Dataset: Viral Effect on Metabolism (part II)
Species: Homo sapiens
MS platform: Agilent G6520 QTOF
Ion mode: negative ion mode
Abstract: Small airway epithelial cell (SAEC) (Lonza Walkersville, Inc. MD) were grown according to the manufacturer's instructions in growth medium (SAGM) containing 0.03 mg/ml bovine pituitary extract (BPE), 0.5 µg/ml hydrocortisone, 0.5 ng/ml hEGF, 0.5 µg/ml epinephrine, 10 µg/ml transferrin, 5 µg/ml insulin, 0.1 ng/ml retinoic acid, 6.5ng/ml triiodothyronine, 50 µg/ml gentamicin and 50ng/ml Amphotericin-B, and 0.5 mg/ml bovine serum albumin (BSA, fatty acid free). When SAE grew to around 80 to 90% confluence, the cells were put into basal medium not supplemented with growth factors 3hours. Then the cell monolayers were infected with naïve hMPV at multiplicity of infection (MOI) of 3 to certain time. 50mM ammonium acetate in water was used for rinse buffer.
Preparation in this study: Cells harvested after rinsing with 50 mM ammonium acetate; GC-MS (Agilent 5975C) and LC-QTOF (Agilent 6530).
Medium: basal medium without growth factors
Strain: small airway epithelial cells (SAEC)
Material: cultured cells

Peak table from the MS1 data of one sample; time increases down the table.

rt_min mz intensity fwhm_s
10.53 605.133 1.6e3 39
10.53 235.179 1.5e3 14
10.53 219.081 1.3e3 34
10.53 1168.281 1.2e3 10
10.53 708.125 1.1e3 33
10.53 747.413 1.1e3 20
10.53 574.258 1.0e3 38
10.54 343.074 2.7e3 43
10.54 529.041 2.4e3 42
10.54 589.064 2.3e3 39
10.54 837.475 2.2e3 36
10.54 301.062 1.9e3 18
10.54 522.155 1.4e3 32
10.54 236.077 1.4e3 16
10.54 649.197 1.2e3 15
10.56 410.097 3.5e3 47
10.56 389.118 2.4e3 50
10.56 690.390 2.0e3 37
10.56 991.165 1.8e3 35
10.56 313.081 1.7e3 43
10.56 1035.123 1.4e3 38
10.56 439.042 1.1e3 10
10.56 702.382 1.1e3 33
10.56 780.028 1.1e3 313
10.56 839.446 1.0e3 43
10.58 663.378 1.7e3 18
10.58 587.088 1.1e3 13
10.58 720.397 1.0e3 19
10.59 626.120 3.6e3 36
10.59 863.492 3.4e3 37
10.59 704.371 2.6e3 40
10.59 1013.145 2.3e3 32
10.59 865.467 2.0e3 38
10.59 687.103 1.8e3 37
10.59 929.163 1.7e3 31
10.59 730.388 1.5e3 44
10.59 703.380 1.4e3 19
10.59 647.346 1.3e3 47
10.59 838.476 1.3e3 34
10.59 733.409 1.2e3 36
